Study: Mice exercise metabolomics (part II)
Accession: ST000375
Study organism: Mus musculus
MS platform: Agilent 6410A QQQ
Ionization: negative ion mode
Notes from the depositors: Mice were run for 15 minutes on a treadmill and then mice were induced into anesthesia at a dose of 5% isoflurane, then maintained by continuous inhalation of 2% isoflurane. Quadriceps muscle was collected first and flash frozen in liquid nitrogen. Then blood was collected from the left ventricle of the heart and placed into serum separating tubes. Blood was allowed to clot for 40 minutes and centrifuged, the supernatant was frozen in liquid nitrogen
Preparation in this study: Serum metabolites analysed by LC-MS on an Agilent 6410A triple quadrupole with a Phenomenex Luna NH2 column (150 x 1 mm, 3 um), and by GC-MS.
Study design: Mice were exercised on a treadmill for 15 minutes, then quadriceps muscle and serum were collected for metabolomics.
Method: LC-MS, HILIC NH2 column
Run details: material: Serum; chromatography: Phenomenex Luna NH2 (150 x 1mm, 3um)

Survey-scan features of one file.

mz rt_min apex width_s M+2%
329.098 29.09 7.1e2 62 -
364.894 29.10 1.4e3 26 -
313.913 29.10 8.6e2 7 -
195.038 29.12 8.5e2 32 -
199.807 29.14 9.2e2 11 -
162.842 29.14 8.2e2 43 -
293.176 29.15 7.7e2 7 -
136.895 29.15 7.6e2 77 -
174.061 29.15 7.4e2 22 -
364.891 29.19 1.5e3 23 -
227.203 29.20 1.6e3 7 -
192.072 29.20 6.9e2 32 -
289.910 29.22 7.5e2 5 -
174.959 29.24 1.3e3 64 -
273.888 29.24 7.6e2 11 -
310.903 29.25 9.5e2 36 -
253.022 29.25 6.5e2 6 -
272.890 29.27 2.1e3 6 -
129.095 29.27 1.1e3 24 -
268.904 29.27 8.4e2 27 -
230.991 29.27 8.3e2 12 -
293.181 29.27 7.6e2 42 -
326.031 29.27 6.6e2 9 -
276.937 29.27 6.6e2 19 -
331.925 29.29 7.8e2 4 -
274.885 29.29 7.3e2 24 -
198.957 29.29 7.0e2 24 -
199.173 29.30 1.5e3 21 -
292.892 29.30 1.3e3 15 -
257.929 29.30 1.2e3 9 -
394.975 29.30 6.8e2 15 -
330.921 29.32 1.9e3 39 -
195.814 29.32 1.6e3 36 -
116.931 29.32 7.4e2 21 -
335.902 29.34 7.7e2 16 -
135.974 29.34 7.1e2 11 -
197.812 29.35 1.7e3 20 -
209.074 29.35 1.0e3 10 -
192.075 29.35 6.5e2 38 -
280.986 29.37 1.0e3 26 -
257.926 29.37 1.0e3 28 -
330.083 29.37 7.8e2 7 -
329.922 29.37 7.1e2 10 -
195.908 29.37 7.0e2 11 -
193.057 29.39 1.6e3 58 -
214.918 29.39 1.3e3 82 -
241.221 29.39 8.7e2 28 -
219.849 29.39 7.8e2 13 -
271.090 29.39 7.6e2 14 -
289.912 29.39 7.3e2 32 -
211.934 29.39 6.8e2 37 -
59.017 29.40 1.1e3 27 -
185.156 29.40 9.4e2 38 -
337.900 29.40 6.7e2 7 -
160.843 29.42 7.3e2 34 -
494.967 29.44 6.5e2 12 -
209.936 29.45 1.6e3 8 -
209.070 29.45 1.1e3 48 -
396.867 29.45 1.1e3 59 -
196.907 29.45 1.0e3 61 -
227.205 29.47 1.7e3 20 -
266.154 29.47 8.7e2 10 -
160.847 29.47 7.1e2 39 -
136.939 29.49 1.7e3 32 -
325.023 29.49 1.6e3 104 -
230.989 29.49 8.6e2 16 -
694.960 29.49 7.1e2 38 -
855.977 29.49 6.6e2 98 -
256.240 29.50 1.2e3 56 -
352.861 29.50 7.6e2 35 -
115.080 29.52 1.8e3 89 -
271.162 29.52 9.5e2 45 -
173.963 29.54 9.7e2 16 -
209.939 29.55 1.4e3 31 -
263.058 29.55 1.1e3 31 -
280.988 29.55 9.8e2 8 -
335.908 29.55 9.7e2 16 -
284.276 29.55 7.8e2 7 -
180.996 29.55 7.3e2 16 -
190.018 29.55 7.3e2 32 -
261.063 29.57 2.1e3 7 -
235.188 29.57 1.4e3 5 -
314.908 29.57 1.3e3 67 -
880.021 29.57 6.7e2 63 -
544.968 29.57 6.6e2 70 -
332.923 29.59 8.4e2 14 -
330.920 29.62 1.6e3 9 -
287.918 29.62 1.4e3 31 -
199.172 29.62 1.3e3 6 -
313.910 29.64 8.4e2 21 -
316.065 29.64 6.8e2 53 -
341.033 29.64 6.7e2 9 -
233.927 29.65 1.9e3 15 -
136.939 29.65 1.7e3 14 -
234.007 29.65 8.6e2 22 -
230.987 29.67 7.6e2 13 -
248.048 29.69 1.2e3 29 -
290.910 29.69 6.6e2 33 -
494.972 29.70 8.0e2 34 -
130.995 29.70 7.0e2 32 -
195.036 29.75 9.2e2 12 -
271.090 29.75 7.8e2 6 -
180.993 29.75 7.4e2 12 -
162.842 29.75 6.8e2 12 -
197.810 29.77 1.9e3 14 -
174.063 29.77 6.9e2 23 -
272.885 29.79 2.1e3 13 -
330.086 29.79 7.3e2 19 -
212.934 29.79 7.0e2 13 -
211.936 29.80 8.1e2 40 -
257.931 29.82 1.2e3 30 -
280.992 29.82 8.6e2 24 -
284.271 29.82 7.7e2 21 -
329.096 29.82 7.0e2 7 -
199.811 29.82 6.8e2 14 -
366.893 29.84 6.9e2 21 -
345.097 29.85 8.4e2 12 -
290.916 29.85 7.9e2 7 -
259.925 29.85 7.1e2 9 -
208.078 29.87 1.7e3 7 -
289.915 29.87 7.1e2 21 -
330.977 29.89 1.0e3 21 -
195.041 29.89 8.0e2 13 -
262.071 29.89 7.5e2 8 -
193.058 29.90 1.6e3 19 -
177.044 29.90 1.2e3 41 -
129.095 29.90 1.0e3 26 -
334.154 29.90 6.5e2 17 -
744.954 29.92 7.3e2 86 -
171.145 29.94 1.8e3 10 -
199.174 29.94 1.4e3 34 -
310.904 29.94 8.8e2 26 -
316.068 29.94 7.1e2 14 -
143.111 29.97 2.1e3 84 -
199.808 29.97 1.2e3 68 -
141.021 29.97 6.8e2 15 -
116.932 29.97 6.5e2 32 -
195.818 29.99 1.5e3 9 -
121.033 29.99 1.2e3 55 -
644.963 29.99 7.5e2 39 -
694.959 29.99 7.3e2 130 -
275.114 29.99 6.7e2 12 -
260.924 29.99 6.7e2 7 -
136.939 30.00 1.6e3 24 -
173.963 30.00 8.7e2 16 -
230.992 30.00 8.5e2 12 -
330.082 30.00 7.0e2 24 -
350.866 30.02 7.5e2 10 -
233.930 30.04 2.0e3 16 -
248.050 30.04 1.2e3 10 -
444.986 30.04 7.0e2 12 -
365.039 30.04 6.8e2 11 -
227.204 30.05 1.6e3 24 -
195.814 30.05 1.6e3 48 -
280.986 30.05 9.2e2 29 -
241.222 30.07 8.6e2 26 -
253.020 30.07 7.6e2 15 -
439.114 30.07 6.9e2 16 -
293.179 30.07 6.5e2 14 -
265.151 30.09 2.1e3 27 -
313.915 30.09 6.5e2 12 -
594.963 30.09 6.4e2 13 -
314.907 30.10 1.0e3 5 -
130.994 30.10 7.8e2 6 -
289.910 30.10 7.1e2 5 -
272.886 30.12 2.1e3 27 -
958.972 30.12 1.7e3 175 -
271.087 30.12 8.5e2 18 -
248.047 30.14 1.4e3 27 -
396.866 30.14 9.3e2 12 -
230.988 30.14 8.8e2 18 -
250.985 30.14 7.6e2 20 -
129.095 30.15 1.1e3 20 -
313.912 30.15 7.2e2 20 -
134.898 30.17 2.1e3 27 -
193.057 30.17 1.7e3 21 -
311.914 30.17 8.4e2 49 -
234.007 30.17 8.3e2 14 -
350.861 30.17 8.1e2 27 -
352.861 30.17 6.7e2 36 -
289.914 30.19 8.4e2 16 -
357.003 30.19 6.8e2 13 -
494.971 30.19 6.8e2 47 -
341.039 30.19 6.6e2 29 -
325.026 30.20 1.2e3 12 -
339.041 30.20 1.2e3 19 -
199.177 30.20 1.0e3 7 -
327.022 30.20 8.6e2 70 -
275.110 30.20 7.2e2 15 -
174.959 30.22 1.1e3 21 -
335.906 30.22 6.7e2 21 -
209.941 30.24 1.5e3 19 -
173.962 30.24 9.9e2 14 -
59.017 30.24 9.6e2 24 -
130.998 30.24 6.9e2 14 -
234.929 30.25 1.7e3 7 -
177.046 30.25 1.2e3 15 -
255.826 30.25 8.5e2 27 -
366.890 30.25 6.6e2 19 -
197.811 30.27 2.0e3 29 -
